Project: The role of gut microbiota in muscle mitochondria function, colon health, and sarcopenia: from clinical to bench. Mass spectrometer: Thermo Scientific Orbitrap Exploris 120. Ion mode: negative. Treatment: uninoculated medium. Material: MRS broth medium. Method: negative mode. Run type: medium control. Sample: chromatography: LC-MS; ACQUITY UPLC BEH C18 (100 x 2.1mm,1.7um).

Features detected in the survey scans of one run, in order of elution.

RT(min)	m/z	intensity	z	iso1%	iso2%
3.72	413.7	8.1e4	-	-	-
3.72	843.4	7.7e4	-	-	-
3.72	634.3	6.9e4	-	-	-
3.72	485.2	5.1e4	-	-	-
3.73	611.1	1.3e6	1	26	-
3.73	278.1	1.0e6	-	-	-
3.73	568.3	9.6e5	1	28	-
3.73	489.2	8.5e5	1	25	-
3.73	272.2	8.5e5	-	-	-
3.73	444.2	1.8e5	-	-	-
3.73	822.4	1.1e5	-	-	-
3.73	585.3	9.8e4	-	-	-
3.73	728.3	7.5e4	-	-	-
3.73	695.3	6.7e4	-	-	-
3.73	559.8	6.5e4	-	-	-
3.73	134.0	6.1e4	-	-	-
3.73	633.1	5.9e4	-	-	-
3.73	194.1	5.2e4	-	-	-
3.73	92.0	4.3e4	-	-	-
3.74	386.2	1.3e6	-	-	-
3.74	598.8	7.3e5	1	25	-
3.74	517.2	6.8e5	1	23	-
3.74	448.2	6.5e5	-	-	-
3.74	599.3	5.1e5	-	-	-
3.74	426.2	3.7e5	-	-	-
3.74	636.8	2.9e5	-	-	-
3.74	721.3	2.2e5	-	-	-
3.74	637.3	1.8e5	-	-	-
3.74	620.3	1.7e5	-	-	-
3.74	417.2	1.6e5	-	-	-
3.74	795.3	1.3e5	1	51	-
3.74	523.3	1.2e5	-	-	-
3.74	1143.5	9.0e4	-	-	-
3.74	572.2	6.9e4	-	-	-
3.74	698.3	5.3e4	-	-	-
3.74	793.4	4.9e4	-	-	-
3.74	581.3	4.4e4	-	-	-
3.75	430.2	4.7e5	-	-	-
3.75	261.1	4.7e5	-	-	-
3.75	378.2	4.6e5	-	-	-
3.75	501.3	4.4e5	-	-	-
3.75	345.2	4.2e5	-	-	-
3.75	845.4	3.0e5	1	38	-
3.75	70.0	2.7e5	-	-	-
3.75	770.4	2.3e5	1	37	-
3.75	492.2	2.1e5	-	-	-
3.75	384.7	9.1e4	-	-	-
3.75	360.7	8.6e4	-	-	-
3.75	1090.6	6.9e4	-	-	-
3.75	564.2	5.5e4	-	-	-
3.75	542.2	5.3e4	-	-	-
3.76	121.0	1.4e6	-	-	-
3.76	520.2	6.6e5	-	-	-
3.76	285.1	3.9e5	-	-	-
3.76	554.3	2.8e5	-	-	-
3.76	349.1	1.5e5	-	-	-
3.76	77.1	1.4e5	-	-	-
3.76	711.3	1.3e5	-	-	-
3.76	718.3	1.3e5	-	-	-
3.76	363.1	1.3e5	-	-	-
3.76	482.2	1.1e5	-	-	-
3.76	237.1	1.0e5	-	-	-
3.76	891.4	9.2e4	-	-	-
3.76	886.4	6.8e4	-	-	-
3.76	652.3	6.1e4	-	-	-
3.76	253.2	4.2e4	-	-	-
3.77	337.1	1.6e6	1	21	-
3.77	315.1	8.6e5	-	-	-
3.77	319.1	8.2e5	-	-	-
3.77	524.2	6.4e5	1	28	-
3.77	550.2	5.1e5	1	34	-
3.77	170.0	3.6e5	-	-	-
3.77	600.2	2.7e5	-	-	-
3.77	416.2	2.2e5	-	-	-
3.77	445.2	1.7e5	-	-	-
3.77	865.4	1.6e5	1	35	-
3.77	868.4	1.4e5	-	-	-
3.77	640.3	1.4e5	-	-	-
3.77	736.4	6.9e4	-	-	-
3.77	872.4	6.2e4	-	-	-
3.77	683.3	4.6e4	-	-	-
3.78	159.0	8.1e5	-	-	-
3.78	374.1	5.5e5	-	-	-
3.78	665.3	1.7e5	-	-	-
3.78	665.8	1.5e5	-	-	-
3.78	1005.5	1.5e5	1	54	-
3.78	699.3	8.7e4	-	-	-
3.78	673.4	8.7e4	-	-	-
3.78	764.3	4.8e4	-	-	-
3.79	356.2	1.1e6	1	15	-
3.79	299.1	1.1e6	-	-	-
3.79	367.1	1.1e6	1	17	-
3.79	305.0	9.9e5	-	-	-
3.79	171.0	4.8e5	-	-	-
3.79	302.1	4.1e5	-	-	-
3.79	450.7	2.2e5	-	-	-
3.79	398.1	2.1e5	-	-	-
3.79	347.1	1.6e5	-	-	-
3.79	611.3	1.6e5	1	40	-
3.79	507.2	1.5e5	-	-	-
